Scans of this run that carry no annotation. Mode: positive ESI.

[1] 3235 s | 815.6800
(184.0088, 100)
(185.0041, 23)
(186.0252, 7)
(630.6679, 4)
(756.6170, 1)
(796.7423, 8)
(797.7432, 24)

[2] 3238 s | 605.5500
(135.0723, 6)
(137.0730, 4)
(149.0764, 5)
(151.0701, 6)
(153.1249, 3)
(163.1464, 3)
(165.0974, 6)
(179.1056, 2)
(247.1992, 20)
(248.2014, 3)
(249.2086, 7)
(264.2605, 3)
(265.2242, 100)
(266.2207, 19)
(267.2219, 37)
(293.2560, 2)
(321.2442, 21)
(322.2280, 4)
(323.3372, 3)
(339.2884, 3)
(340.2966, 4)
(341.2762, 8)
(530.6099, 5)
(531.5397, 20)
(549.4996, 11)
(586.6675, 4)
(587.5912, 10)
(588.4980, 2)

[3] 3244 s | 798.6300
(184.0320, 100)
(184.9232, 6)
(186.0356, 1)
(459.2717, 3)
(460.2858, 4)
(502.3833, 1)
(530.4632, 1)
(613.5808, 5)
(615.5967, 1)
(618.6960, 1)
(636.6964, 5)
(656.7314, 1)
(657.6429, 36)
(664.5259, 1)
(737.6505, 2)
(738.6301, 28)
(739.5955, 32)
(740.6000, 2)
(755.5711, 4)
(780.6387, 2)

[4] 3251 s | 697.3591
(151.0481, 1)
(209.2063, 1)
(305.2844, 18)
(311.3045, 2)
(323.2827, 100)
(339.9828, 25)
(473.3723, 2)
(529.3434, 1)
(573.5439, 2)
(599.5462, 2)
(623.4270, 1)
(641.5164, 11)
(678.8427, 3)
(680.2236, 89)
(680.9030, 3)

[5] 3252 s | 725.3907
(237.2696, 1)
(333.3115, 24)
(339.9639, 21)
(351.3243, 100)
(361.2476, 6)
(362.2482, 6)
(364.2205, 26)
(365.2388, 17)
(584.4299, 1)
(600.5590, 2)
(601.6406, 1)
(627.5731, 1)
(666.5128, 9)
(669.5118, 2)
(681.5312, 4)
(682.5067, 2)
(706.5394, 3)
(707.6871, 15)
(708.3821, 58)

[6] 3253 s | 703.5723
(184.0216, 100)
(339.2489, 9)
(340.2660, 9)
(364.2513, 39)
(365.2449, 35)
(390.3309, 1)
(391.3033, 1)
(392.2806, 1)
(647.4607, 1)
(685.5704, 25)

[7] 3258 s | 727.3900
(237.1534, 1)
(333.3195, 24)
(334.3446, 11)
(335.3265, 15)
(339.9710, 13)
(340.9753, 8)
(341.9749, 17)
(351.3347, 94)
(352.3452, 42)
(353.3459, 62)
(363.2609, 3)
(364.2299, 12)
(365.2457, 8)
(366.2482, 2)
(390.2776, 1)
(391.2875, 1)
(586.6442, 5)
(629.5600, 1)
(666.8215, 1)
(667.5588, 7)
(668.5280, 9)
(670.4977, 1)
(671.5131, 1)
(683.5432, 4)
(684.5922, 2)
(708.6810, 6)
(709.7298, 24)
(710.3807, 100)

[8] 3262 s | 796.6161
(184.0216, 90)
(185.0123, 4)
(264.2669, 2)
(265.2206, 2)
(510.4830, 1)
(523.4983, 1)
(551.5998, 1)
(591.5811, 2)
(612.6348, 1)
(613.5953, 5)
(614.6451, 2)
(615.6631, 5)
(616.6531, 3)
(633.7707, 2)
(655.5892, 44)
(656.2033, 2)
(736.6329, 10)
(737.5868, 100)
(738.6487, 2)
(753.5617, 3)
(778.5909, 1)
(779.5033, 3)
(796.6262, 3)

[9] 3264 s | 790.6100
(184.0117, 53)
(184.9997, 13)
(186.0163, 5)
(605.5792, 100)
(649.5548, 11)
(731.5261, 3)
(747.5081, 2)
(772.6494, 3)

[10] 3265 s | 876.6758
(184.0301, 100)
(184.8650, 4)
(564.5240, 2)
(575.7194, 1)
(577.5679, 29)
(590.4774, 2)
(592.5854, 3)
(603.5952, 13)
(605.6964, 2)
(691.7504, 4)
(693.6981, 3)
(735.6664, 18)
(745.7391, 4)
(817.6913, 2)
(858.6938, 2)
(859.7388, 6)

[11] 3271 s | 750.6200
(104.1061, 2)
(124.9988, 4)
(184.0719, 100)
(185.0754, 25)
(186.0761, 10)

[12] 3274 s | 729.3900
(184.1182, 9)
(334.3860, 9)
(335.3858, 23)
(337.2638, 13)
(338.2889, 11)
(339.3391, 26)
(340.2738, 23)
(341.9717, 15)
(343.0673, 11)
(344.0280, 4)
(351.3996, 21)
(352.3534, 40)
(353.3334, 96)
(354.4023, 11)
(355.3885, 12)
(364.3385, 5)
(365.4495, 6)
(366.3640, 6)
(390.2614, 94)
(391.2509, 93)
(392.2863, 40)
(393.3147, 41)
(588.6577, 13)
(669.5879, 7)
(670.5803, 21)
(686.6105, 6)
(711.5861, 52)
(712.4068, 100)

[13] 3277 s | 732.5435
(184.0285, 100)
(339.2667, 2)
(340.2712, 4)
(341.2935, 2)
(364.2300, 2)
(365.2520, 2)
(392.2861, 10)
(393.2770, 15)
(394.2790, 9)
(591.5717, 59)
(592.2917, 2)
(713.6572, 1)
(714.6125, 5)

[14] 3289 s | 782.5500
(184.0342, 41)
(362.3484, 2)
(363.2798, 4)
(364.2497, 4)
(389.3501, 1)
(390.2714, 7)
(391.3182, 18)
(392.2930, 49)
(393.2946, 7)
(394.2717, 2)
(419.3445, 2)
(420.3343, 15)
(421.3315, 9)
(422.3168, 5)
(444.3018, 1)
(446.3427, 4)
(509.4525, 1)
(599.5276, 17)
(602.6393, 21)
(604.6577, 2)
(620.6256, 8)
(627.6563, 3)
(640.6841, 1)
(641.6277, 86)
(723.5074, 100)
(724.2560, 4)
(764.6564, 13)
(765.5831, 1)

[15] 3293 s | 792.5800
(184.0449, 94)
(185.0263, 4)
(186.1150, 3)
(264.2500, 26)
(366.3765, 1)
(387.3671, 1)
(406.3602, 5)
(432.3413, 1)
(521.5625, 2)
(526.3595, 2)
(552.3422, 4)
(600.6450, 3)
(605.5862, 9)
(606.6083, 12)
(607.6013, 60)
(608.3003, 3)
(612.6277, 70)
(613.3323, 4)
(614.6790, 9)
(630.6600, 21)
(637.6815, 2)
(651.5895, 100)
(652.4388, 1)
(732.5547, 1)
(733.5609, 13)
(749.6330, 4)
(774.5090, 5)
(775.4831, 1)

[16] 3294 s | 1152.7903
(619.0066, 1)
(630.7136, 1)
(648.6440, 28)
(666.5715, 7)
(810.8051, 7)
(972.8523, 16)
(985.8880, 2)
(990.8300, 8)
(1087.7551, 1)
(1091.0347, 2)
(1116.3140, 1)
(1116.9724, 1)
(1118.2135, 1)
(1126.3042, 1)
(1134.8446, 100)
(1135.8610, 3)

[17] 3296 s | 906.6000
(282.9819, 8)
(442.6519, 5)
(579.6442, 13)
(594.2545, 5)
(605.6658, 32)
(606.6996, 9)
(607.6472, 17)
(633.6833, 9)
(646.5408, 45)
(648.4681, 15)
(661.7836, 10)
(710.7347, 10)
(754.8212, 11)
(760.9294, 7)
(761.8774, 18)
(770.7237, 100)
(774.7767, 11)
(775.6317, 61)
(788.7508, 15)
(789.6335, 14)
(792.5482, 6)
(808.6193, 8)
(818.2994, 6)
(821.6507, 19)
(824.5912, 6)
(847.6235, 5)
(888.5396, 39)
(889.7169, 24)

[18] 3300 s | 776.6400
(183.9986, 100)
(184.9850, 24)
(185.9661, 8)
(385.2366, 7)
(387.2601, 1)
(390.2617, 4)
(392.2748, 20)
(591.5454, 2)
(634.7196, 2)
(635.6083, 13)
(652.6301, 8)
(733.5342, 2)
(758.5628, 5)

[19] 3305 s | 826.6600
(184.0295, 55)
(184.9813, 4)
(186.0292, 1)
(341.3190, 1)
(627.5963, 57)
(641.5557, 3)
(643.6701, 1)
(683.7134, 2)
(684.6375, 4)
(685.6484, 100)
(686.3163, 4)
(725.6071, 2)
(767.5726, 7)
(768.5941, 1)
(783.6635, 1)
(808.6083, 3)
(809.5435, 1)
(826.6613, 9)

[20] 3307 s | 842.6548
(184.0228, 100)
(185.0348, 2)
(236.0387, 1)
(459.3013, 3)
(505.0978, 7)
(578.4545, 1)
(655.7009, 1)
(656.6362, 2)
(657.6270, 27)
(701.6221, 2)
(727.6440, 2)
(728.5400, 1)
(782.7209, 5)
(783.5625, 13)
(784.5339, 4)
(799.6510, 3)
(800.6902, 2)
(807.5665, 1)
(823.8530, 2)
(824.8878, 5)
(825.6743, 1)

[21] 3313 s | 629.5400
(175.0915, 4)
(201.1566, 3)
(262.2544, 11)
(263.2112, 5)
(264.2537, 15)
(265.2235, 10)
(267.2098, 6)
(271.2501, 12)
(285.2160, 4)
(289.2326, 10)
(295.2491, 5)
(313.2481, 12)
(327.3275, 4)
(339.3137, 3)
(341.2957, 100)
(342.2964, 41)
(343.3172, 25)
(345.2539, 31)
(377.2331, 3)
(387.2917, 5)
(389.3320, 5)
(555.5389, 4)
(573.5380, 4)
(594.7200, 4)
(599.7158, 7)
(610.6364, 18)
(611.6296, 80)
(612.6160, 9)

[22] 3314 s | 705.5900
(184.0335, 100)
(185.0125, 7)
(186.0115, 2)
(364.2810, 2)
(365.2819, 3)
(366.2534, 2)
(367.2463, 1)
(392.2956, 6)
(393.2932, 6)
(453.2672, 1)
(564.6621, 6)
(579.4014, 14)
(649.5367, 2)
(687.6223, 13)

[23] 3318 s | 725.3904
(237.1792, 1)
(333.3208, 24)
(339.9766, 20)
(351.3325, 100)
(352.2370, 1)
(361.2676, 2)
(362.3068, 3)
(364.2629, 7)
(365.2634, 6)
(368.4144, 1)
(666.5095, 4)
(669.6287, 2)
(681.6077, 1)
(682.6476, 1)
(708.2588, 65)
(709.0771, 1)

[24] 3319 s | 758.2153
(91.0566, 5)
(124.9985, 1)
(149.0435, 46)
(167.0541, 16)
(184.0718, 100)
(209.0105, 2)
(221.0824, 31)
(223.0617, 3)
(225.0410, 24)
(227.0193, 2)
(239.0928, 19)
(281.0489, 60)
(283.0275, 2)
(285.0074, 14)
(295.1010, 2)
(299.0592, 93)
(326.9627, 4)
(341.0148, 34)
(342.9933, 2)
(344.9732, 21)
(355.0667, 32)
(359.0254, 66)
(400.9820, 2)
(415.0328, 40)
(418.9883, 2)
(429.0853, 11)
(474.9976, 3)
(503.1014, 2)

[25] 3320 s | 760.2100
(184.0323, 100)
(184.8470, 3)
(221.0539, 1)
(281.0255, 22)
(282.0248, 10)
(283.0251, 11)
(298.9681, 1)
(341.0150, 3)
(341.9946, 2)
(343.0089, 3)
(355.0616, 3)
(356.0517, 2)
(357.0594, 3)
(415.1180, 1)
(416.0599, 1)
(417.0325, 2)
(429.0902, 8)
(430.0920, 6)
(431.1031, 12)
(496.3501, 1)
(503.1066, 11)
(504.1584, 12)
(505.1179, 26)
(743.1669, 2)

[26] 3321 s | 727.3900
(208.8717, 2)
(308.3754, 3)
(333.3602, 30)
(334.3898, 14)
(335.3399, 15)
(340.0867, 17)
(341.0338, 7)
(342.0106, 16)
(351.3170, 99)
(352.3653, 45)
(353.3414, 67)
(363.3506, 6)
(364.3242, 37)
(365.2423, 23)
(366.2859, 7)
(367.4463, 2)
(391.4393, 4)
(401.2139, 3)
(586.6227, 20)
(629.6304, 3)
(667.6184, 7)
(668.5972, 43)
(671.6097, 3)
(683.5419, 3)
(684.6138, 6)
(708.5955, 3)
(709.8029, 46)
(710.4167, 100)

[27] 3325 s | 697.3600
(305.2793, 18)
(311.3369, 3)
(312.3518, 1)
(323.2807, 100)
(323.8829, 3)
(340.0090, 24)
(529.2884, 1)
(573.6508, 5)
(599.5769, 2)
(623.5478, 1)
(641.4743, 15)
(678.5570, 6)
(679.6876, 26)
(680.3723, 78)
(681.3047, 1)
(687.9323, 1)

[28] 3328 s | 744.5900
(184.0052, 76)
(339.2480, 4)
(353.3057, 3)
(364.3416, 3)
(367.2898, 2)
(378.2578, 7)
(381.2932, 1)
(392.2755, 12)
(406.3090, 22)
(420.2997, 5)
(480.3557, 1)
(504.3450, 6)
(603.5610, 100)
(726.5862, 7)

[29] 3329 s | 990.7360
(311.2913, 13)
(384.2150, 18)
(550.4099, 16)
(580.1909, 16)
(596.4378, 20)
(620.5926, 17)
(648.6913, 61)
(665.8358, 19)
(666.8008, 39)
(670.8471, 16)
(688.6457, 16)
(689.5983, 15)
(705.7545, 21)
(717.6919, 42)
(719.6896, 20)
(754.6943, 13)
(791.1644, 18)
(822.6792, 13)
(827.0437, 17)
(854.7422, 34)
(862.5251, 15)
(868.7551, 28)
(921.4326, 16)
(922.7248, 14)
(935.8188, 14)
(956.2165, 25)
(972.6964, 100)
(973.7971, 71)

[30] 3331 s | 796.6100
(184.0559, 33)
(184.9951, 2)
(264.2510, 4)
(370.3792, 2)
(460.4451, 1)
(604.6710, 5)
(616.6643, 100)
(617.3432, 3)
(618.6973, 10)
(633.9011, 2)
(634.6924, 44)
(655.6296, 17)
(736.6260, 3)
(737.6199, 22)
(753.6226, 2)
(778.7187, 2)

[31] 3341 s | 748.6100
(184.0245, 100)
(185.0271, 5)
(186.0298, 1)
(364.2506, 12)
(385.2781, 5)
(510.4071, 1)
(606.6183, 1)
(607.6128, 16)
(730.5245, 2)

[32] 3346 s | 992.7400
(386.2083, 11)
(589.4571, 16)
(632.5660, 18)
(635.8538, 8)
(647.8231, 17)
(648.8261, 10)
(650.8383, 40)
(658.9003, 8)
(668.6981, 26)
(690.5702, 13)
(691.7658, 9)
(693.9727, 12)
(708.5765, 10)
(754.5399, 10)
(770.5507, 10)
(799.5884, 13)
(830.8849, 10)
(856.5670, 71)
(857.6287, 19)
(910.7478, 14)
(916.0418, 13)
(917.0017, 9)
(926.2120, 13)
(932.4931, 17)
(948.3845, 9)
(958.0898, 10)
(974.7936, 100)
(975.9102, 72)

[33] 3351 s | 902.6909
(184.0367, 100)
(184.8587, 4)
(550.3534, 1)
(592.6105, 5)
(603.6578, 15)
(717.7178, 1)
(719.7441, 5)
(766.7177, 6)
(782.5035, 3)
(815.5068, 2)
(843.7418, 3)
(884.7058, 2)
(885.7401, 6)

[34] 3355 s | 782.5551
(95.0849, 1)
(124.9988, 2)
(146.9805, 14)
(184.0719, 100)
(264.2666, 4)
(363.2862, 4)
(391.3171, 6)
(392.2897, 1)
(420.3206, 1)
(577.5141, 6)
(599.4963, 11)
(723.4875, 2)

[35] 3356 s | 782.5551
(184.0173, 26)
(363.2642, 5)
(390.2725, 2)
(391.3008, 9)
(392.2753, 27)
(393.2921, 4)
(394.2592, 2)
(420.3221, 23)
(421.3345, 2)
(422.3217, 1)
(577.5667, 1)
(599.5209, 17)
(600.5741, 1)
(602.5823, 9)
(604.6939, 1)
(620.6350, 4)
(627.7091, 1)
(641.6006, 20)
(722.6129, 1)
(723.5226, 100)
(724.5771, 5)
(764.6928, 8)
(765.5664, 1)

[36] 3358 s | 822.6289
(183.9943, 100)
(185.0407, 3)
(339.3163, 2)
(387.2860, 2)
(460.3743, 2)
(510.3145, 2)
(523.4647, 5)
(536.4756, 2)
(549.4968, 9)
(551.5298, 7)
(554.4448, 3)
(563.5795, 2)
(565.6812, 2)
(577.5737, 4)
(609.6128, 2)
(637.6239, 10)
(639.5697, 4)
(642.6606, 13)
(660.7323, 5)
(681.6093, 66)
(682.6300, 2)
(762.7498, 2)
(763.6121, 38)
(764.5768, 9)
(779.6506, 11)
(780.6497, 4)
(804.7413, 5)
(805.8049, 2)

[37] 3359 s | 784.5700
(184.0348, 100)
(184.9308, 6)
(339.2884, 4)
(367.3368, 3)
(390.2822, 39)
(392.4049, 5)
(393.4061, 6)
(394.3069, 2)
(395.3570, 11)
(418.3376, 17)
(420.3538, 3)
(421.3619, 4)
(422.3466, 3)
(446.3519, 32)
(577.5776, 2)
(599.6224, 4)
(600.6528, 3)
(601.5494, 6)
(603.6682, 3)
(604.6862, 3)
(622.7296, 2)
(642.7869, 2)
(643.6718, 68)
(723.6799, 2)
(724.5642, 30)
(725.5646, 41)
(766.6534, 17)
(767.6706, 3)

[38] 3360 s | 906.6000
(184.0197, 13)
(185.1849, 6)
(185.9736, 8)
(283.1366, 7)
(286.8894, 8)
(579.7982, 6)
(589.5154, 6)
(594.6213, 6)
(605.6366, 38)
(606.5425, 7)
(607.6565, 23)
(624.6891, 9)
(633.7411, 16)
(645.5989, 8)
(646.5616, 52)
(650.2478, 8)
(730.1266, 6)
(770.7126, 100)
(774.8428, 7)
(789.6992, 10)
(819.8253, 17)
(824.6616, 13)
(847.7627, 11)
(849.1041, 7)
(863.6545, 11)
(871.0660, 17)
(888.8157, 22)
(889.8837, 17)

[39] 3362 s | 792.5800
(184.0286, 100)
(184.9828, 11)
(186.0213, 7)
(262.2076, 2)
(264.2585, 8)
(387.3484, 2)
(406.3116, 2)
(521.5343, 3)
(526.4551, 2)
(552.4940, 2)
(600.7256, 1)
(605.6080, 11)
(606.6241, 14)
(607.6098, 74)
(609.1625, 1)
(612.6646, 25)
(614.6909, 4)
(630.7040, 8)
(651.5919, 92)
(652.6105, 1)
(733.5612, 15)
(749.6758, 2)
(773.7481, 1)
(774.6794, 5)

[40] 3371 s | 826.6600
(184.0397, 100)
(185.0146, 3)
(504.3791, 2)
(538.4729, 2)
(560.4630, 1)
(627.5847, 61)
(641.6686, 4)
(683.6277, 1)
(684.6688, 3)
(685.6603, 40)
(725.5425, 2)
(766.7714, 2)
(767.6069, 4)
(770.5764, 1)
(808.7257, 3)

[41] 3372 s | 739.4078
(211.0405, 2)
(247.2235, 2)
(265.1968, 8)
(303.1996, 6)
(321.2492, 2)
(339.9586, 20)
(347.3296, 29)
(361.3068, 2)
(362.3099, 2)
(365.3237, 100)
(378.2449, 4)
(379.2828, 4)
(401.2419, 3)
(419.2978, 3)
(457.3372, 3)
(475.2675, 4)
(592.6476, 2)
(593.6912, 2)
(598.5834, 4)
(603.5384, 10)
(614.6276, 4)
(615.7180, 2)
(679.5583, 3)
(680.6072, 3)
(683.5911, 2)
(696.6446, 2)
(720.9821, 3)
(722.2858, 54)

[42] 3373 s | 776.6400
(184.0167, 100)
(185.0298, 26)
(186.0241, 9)
(294.2808, 1)
(385.2699, 27)
(387.3146, 7)
(390.2649, 19)
(391.3690, 1)
(392.3048, 77)
(577.5632, 6)
(591.5854, 34)
(633.7391, 1)
(634.7767, 2)
(635.6188, 20)
(652.6367, 10)
(653.6705, 1)
(733.5933, 4)
(758.6105, 16)
(759.5883, 2)

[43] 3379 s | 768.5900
(184.0305, 34)
(585.5161, 1)
(606.6661, 4)
(627.5727, 100)
(628.5423, 2)
(709.5653, 36)
(710.7004, 1)
(725.5887, 5)
(768.5862, 3)

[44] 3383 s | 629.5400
(163.1067, 3)
(173.1680, 3)
(175.1052, 3)
(189.1811, 2)
(201.1772, 2)
(203.1727, 3)
(215.2739, 2)
(264.2417, 8)
(265.2089, 3)
(267.2091, 6)
(269.2489, 2)
(270.1990, 3)
(271.2069, 9)
(289.2032, 8)
(327.2689, 3)
(339.2803, 2)
(341.3052, 100)
(342.3069, 34)
(343.2985, 20)
(345.2707, 23)
(346.2367, 2)
(389.3742, 2)
(395.3397, 2)
(537.5662, 2)
(555.5359, 4)
(573.5677, 3)
(611.5151, 10)
(612.6993, 9)

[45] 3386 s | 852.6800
(183.9986, 100)
(184.9151, 7)
(551.6356, 8)
(552.5284, 4)
(565.5823, 2)
(577.6047, 2)
(578.5183, 4)
(579.5696, 12)
(653.5829, 10)
(667.6091, 3)
(668.6223, 1)
(669.6938, 2)
(709.6873, 1)
(710.6583, 3)
(711.6715, 55)
(717.0115, 2)
(721.6682, 1)
(765.4716, 2)
(770.7742, 4)
(784.7050, 1)
(792.6729, 8)
(793.6123, 13)
(794.6310, 10)
(809.5618, 1)
(834.5147, 6)
(835.5945, 8)

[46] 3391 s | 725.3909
(333.3424, 25)
(339.9799, 19)
(351.3483, 100)
(361.2558, 10)
(362.2720, 11)
(364.2705, 45)
(365.2615, 30)
(600.6263, 4)
(601.6704, 3)
(627.6215, 4)
(666.5422, 26)
(669.5393, 13)
(681.5320, 6)
(682.5356, 3)
(706.5352, 3)
(707.7455, 26)
(708.4213, 52)

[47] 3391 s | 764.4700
(120.8974, 1)
(123.0033, 1)
(124.9983, 2)
(146.9805, 2)
(184.0718, 100)
(185.0754, 19)
(186.0761, 13)
(187.0805, 1)
(244.9129, 1)
(311.7098, 1)
(322.0167, 1)
(322.3429, 2)
(450.1806, 1)
(503.8454, 1)
(533.8160, 1)
(628.8681, 1)
(639.1864, 1)
(640.5930, 10)
(674.8842, 1)
(691.7247, 1)
(703.0695, 1)

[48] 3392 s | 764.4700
(184.0204, 78)
(185.0150, 21)
(186.0110, 12)
(186.9893, 2)
(294.3552, 1)
(321.9818, 21)
(322.9875, 7)
(378.2802, 6)
(387.2925, 3)
(389.4080, 13)
(390.4043, 39)
(406.7582, 2)
(407.4685, 35)
(408.4234, 100)
(577.6976, 1)
(579.6012, 6)
(605.6495, 1)
(623.5644, 29)
(627.6420, 1)
(639.5311, 2)
(640.6409, 16)
(643.7038, 1)
(666.6372, 1)
(705.5281, 2)
(745.8392, 3)
(747.3239, 49)

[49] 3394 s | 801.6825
(184.0195, 100)
(185.0051, 11)
(186.0585, 1)
(603.5153, 2)
(617.6198, 1)
(640.7615, 3)
(661.7174, 5)
(759.6036, 2)
(783.8403, 1)
(784.7291, 15)

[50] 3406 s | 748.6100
(184.0423, 100)
(185.0157, 5)
(186.0230, 2)
(364.2522, 16)
(385.2582, 7)
(510.4297, 1)
(563.5648, 1)
(606.6150, 1)
(607.5973, 11)
(730.5433, 3)

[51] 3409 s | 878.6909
(184.0244, 100)
(184.9843, 2)
(577.5314, 4)
(578.6212, 2)
(579.6077, 5)
(592.5626, 3)
(605.6691, 4)
(695.7169, 1)
(737.7728, 7)
(747.6252, 3)
(761.7330, 2)
(796.7236, 1)
(861.7821, 1)

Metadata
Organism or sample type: Homo sapiens
Instrument: LTQ Orbitrap Velos
Study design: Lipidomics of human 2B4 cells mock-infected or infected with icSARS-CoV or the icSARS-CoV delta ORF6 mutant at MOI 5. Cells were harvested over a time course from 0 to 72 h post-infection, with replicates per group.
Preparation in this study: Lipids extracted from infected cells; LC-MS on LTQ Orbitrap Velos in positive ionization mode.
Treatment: icSARS-CoV delta ORF6 mutant infection
Dose: MOI 5
Time: 72 h post-infection
Material: cells
Strain: 2B4
Method: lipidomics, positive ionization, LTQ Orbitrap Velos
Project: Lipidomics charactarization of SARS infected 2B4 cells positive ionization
